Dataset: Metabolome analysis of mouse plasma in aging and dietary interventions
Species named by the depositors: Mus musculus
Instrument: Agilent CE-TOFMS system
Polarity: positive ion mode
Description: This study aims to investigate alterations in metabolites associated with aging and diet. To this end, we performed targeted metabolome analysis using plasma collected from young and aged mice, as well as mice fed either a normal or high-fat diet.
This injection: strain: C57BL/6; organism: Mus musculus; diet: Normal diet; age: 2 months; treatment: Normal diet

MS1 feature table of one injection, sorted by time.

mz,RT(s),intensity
255.089,2162,2.9e3
64.975,2162,2.5e3
179.074,2163,5.3e3
66.780,2163,3.7e3
171.090,2164,4.4e3
158.161,2164,3.1e3
644.013,2164,8.3e3
104.041,2164,4.1e3
107.073,2165,3.5e3
151.066,2166,8.2e3
151.094,2166,5.3e3
166.042,2166,2.8e3
385.291,2166,2.8e3
204.577,2167,7.1e3
97.212,2167,2.2e3
68.023,2168,3.5e3
67.351,2168,2.3e3
197.224,2168,2.3e3
66.399,2169,5.3e3
174.536,2170,3.3e3
211.065,2170,2.4e3
212.064,2170,5.0e3
213.065,2170,4.3e3
167.035,2170,3.1e3
166.549,2170,2.9e3
211.567,2171,2.9e3
171.085,2171,2.5e3
248.086,2172,7.2e3
187.100,2173,4.7e3
385.299,2173,2.7e3
160.052,2174,2.6e3
117.043,2174,5.8e3
66.502,2174,4.6e3
193.090,2175,4.4e3
336.099,2175,2.9e3
93.840,2176,3.2e3
65.864,2177,9.1e3
284.102,2177,5.1e3
297.240,2178,3.4e3
158.161,2178,3.3e3
239.088,2178,3.0e3
149.077,2178,2.6e3
211.561,2178,2.4e3
67.281,2178,2.2e3
195.070,2178,5.3e3
292.100,2178,4.8e3
371.112,2178,4.4e3
282.595,2178,3.0e3
328.105,2178,2.9e3
217.092,2178,2.9e3
75.223,2178,2.5e3
283.091,2179,7.0e3
103.039,2179,5.7e3
215.072,2179,2.4e3
115.651,2179,2.3e3
149.048,2179,2.2e3
238.084,2180,6.4e3
115.285,2180,6.0e3
115.390,2180,4.4e3
126.080,2180,5.9e3
204.582,2180,5.6e3
344.596,2180,4.1e3
205.072,2180,2.9e3
187.102,2181,6.5e3
163.132,2181,5.8e3
317.086,2181,5.0e3
66.352,2181,5.0e3
134.080,2181,2.4e3
387.105,2181,2.4e3
77.058,2181,2.3e3
115.416,2182,3.8e3
75.248,2182,2.4e3
246.073,2182,8.2e3
288.077,2182,6.7e3
107.069,2182,4.9e3
289.094,2182,3.9e3
123.067,2182,3.1e3
185.386,2182,3.0e3
330.048,2182,2.8e3
275.098,2182,2.6e3
238.583,2182,2.4e3
352.584,2183,5.5e3
373.123,2183,3.5e3
328.067,2183,2.9e3
97.028,2184,6.0e3
282.589,2184,3.6e3
213.066,2184,2.8e3
386.097,2184,6.2e3
201.570,2184,6.1e3
336.105,2184,4.1e3
457.346,2184,2.6e3
409.162,2184,2.6e3
66.983,2184,2.5e3
187.108,2185,6.4e3
66.343,2185,5.4e3
66.615,2185,3.8e3
384.124,2186,6.8e3
97.032,2186,6.2e3
405.101,2186,4.1e3
246.573,2186,2.5e3
241.094,2186,2.4e3
245.578,2186,2.4e3
209.560,2186,7.2e3
290.079,2186,5.8e3
204.577,2186,4.0e3
298.082,2186,3.9e3
146.056,2187,5.5e3
387.112,2187,2.6e3
352.085,2187,2.4e3
321.083,2187,2.2e3
317.086,2188,5.2e3
337.092,2188,4.6e3
219.037,2188,3.3e3
169.042,2188,2.6e3
290.586,2188,2.4e3
398.113,2188,6.6e3
379.619,2188,2.4e3
128.037,2188,2.2e3
385.283,2189,3.6e3
387.611,2189,3.6e3
195.074,2189,3.0e3
391.120,2190,2.9e3
204.582,2190,2.5e3
253.566,2190,2.3e3
219.044,2191,2.4e3
336.099,2193,3.8e3
426.220,2194,3.5e3
487.359,2194,3.3e3
457.353,2194,3.2e3
169.037,2194,3.7e3
66.856,2194,3.4e3
369.301,2195,5.6e3
67.223,2196,2.9e3
202.564,2197,2.9e3
297.245,2198,5.1e3
310.237,2198,4.6e3
171.096,2198,2.4e3
197.229,2199,2.7e3
67.418,2199,2.4e3
73.028,2200,7.6e3
67.389,2200,2.3e3
133.047,2200,3.0e3
107.073,2201,4.4e3
66.776,2201,3.9e3
153.042,2201,2.4e3
83.149,2202,2.6e3
267.228,2202,2.3e3
251.110,2202,2.2e3
253.078,2202,7.7e3
87.043,2204,7.2e3
69.000,2204,4.9e3
105.055,2204,4.0e3
64.017,2204,3.2e3
87.080,2204,3.1e3
171.091,2204,2.7e3
68.072,2204,2.6e3
429.320,2204,2.2e3
161.032,2205,7.8e3
179.074,2205,3.3e3
195.044,2206,8.5e3
68.020,2206,4.2e3
51.106,2206,2.4e3
133.041,2207,7.0e3
67.219,2207,3.2e3
189.058,2207,3.1e3
195.039,2208,7.9e3
385.291,2208,2.9e3
189.052,2210,3.2e3
97.212,2210,2.3e3
204.081,2211,2.2e3
112.028,2212,8.4e3
163.020,2212,4.8e3
66.771,2212,3.9e3
66.738,2212,3.8e3
135.028,2212,2.8e3
152.047,2212,2.6e3
67.394,2212,2.4e3
107.073,2214,3.7e3
111.070,2214,2.4e3
161.038,2216,7.8e3
97.172,2216,3.7e3
66.761,2216,4.2e3
66.230,2218,8.0e3
84.963,2218,2.3e3
425.213,2218,7.0e3
66.813,2218,3.6e3
297.239,2218,3.0e3
94.061,2219,3.6e3
125.078,2219,2.6e3
68.072,2219,2.3e3
97.202,2220,2.3e3
66.301,2220,7.2e3
67.026,2220,3.3e3
67.219,2220,2.8e3
354.289,2222,5.5e3
66.822,2222,3.7e3
360.244,2222,7.1e3
182.033,2222,2.3e3
175.132,2223,8.6e3
195.032,2223,7.7e3
